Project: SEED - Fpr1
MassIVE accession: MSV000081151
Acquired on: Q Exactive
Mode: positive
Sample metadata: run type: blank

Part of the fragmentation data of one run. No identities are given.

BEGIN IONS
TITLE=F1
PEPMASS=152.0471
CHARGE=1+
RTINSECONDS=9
152.0473 100
146.0293 3
130.0166 3
129.9789 6
129.0203 2
128.0192 13
122.0195 1
113.9638 2
111.9685 15
105.0031 2
102.0221 1
100.0243 7
92.9496 2
88.9523 2
84.9598 5
70.9420 7
59.0734 26
58.0656 16
END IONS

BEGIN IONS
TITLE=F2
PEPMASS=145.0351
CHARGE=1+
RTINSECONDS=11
122.0191 50
121.9661 12
120.9807 9
102.9702 21
97.0075 4
84.9597 100
56.9652 4
END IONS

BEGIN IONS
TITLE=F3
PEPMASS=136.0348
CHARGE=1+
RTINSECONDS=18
136.0347 34
126.9557 5
122.0192 100
113.0188 45
99.0032 17
97.0077 8
91.0541 7
84.9598 11
53.9396 4
END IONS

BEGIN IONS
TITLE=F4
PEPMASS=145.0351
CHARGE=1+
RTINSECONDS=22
130.9820 3
122.0192 57
121.9661 10
120.9808 9
102.9702 21
97.0076 4
84.9598 100
56.9652 3
END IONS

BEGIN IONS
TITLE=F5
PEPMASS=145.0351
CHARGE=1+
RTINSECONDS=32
122.0192 76
121.9661 18
120.9808 7
102.9702 21
97.0076 6
84.9598 100
56.9653 4
END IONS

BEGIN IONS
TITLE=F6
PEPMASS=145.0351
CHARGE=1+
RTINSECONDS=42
122.0192 69
121.9661 13
120.9808 8
102.9702 22
97.0076 5
84.9598 100
56.9652 4
END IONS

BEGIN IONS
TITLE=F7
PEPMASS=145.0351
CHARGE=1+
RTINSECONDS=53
122.0192 65
121.9661 11
120.9807 8
102.9702 22
97.0076 4
84.9598 100
56.9652 3
END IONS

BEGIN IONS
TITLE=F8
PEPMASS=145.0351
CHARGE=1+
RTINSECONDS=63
122.0191 66
121.9661 12
120.9807 9
102.9702 22
97.0075 5
84.9597 100
56.9652 3
END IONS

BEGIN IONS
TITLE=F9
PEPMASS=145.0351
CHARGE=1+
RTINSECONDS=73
122.0191 70
121.9661 13
120.9807 8
102.9702 21
97.0076 5
84.9597 100
56.9652 4
END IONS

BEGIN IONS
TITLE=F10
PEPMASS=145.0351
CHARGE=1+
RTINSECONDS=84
122.0192 72
121.9661 12
120.9807 9
102.9702 22
97.0075 5
84.9597 100
56.9652 4
END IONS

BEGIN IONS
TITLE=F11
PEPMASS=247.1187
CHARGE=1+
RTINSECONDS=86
247.1185 100
224.9267 11
175.0738 13
124.0872 7
91.9473 2
54.9136 1
END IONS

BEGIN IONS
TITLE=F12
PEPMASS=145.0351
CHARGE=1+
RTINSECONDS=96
122.0191 66
121.9661 11
120.9808 8
102.9702 20
97.0075 5
84.9597 100
56.9652 4
END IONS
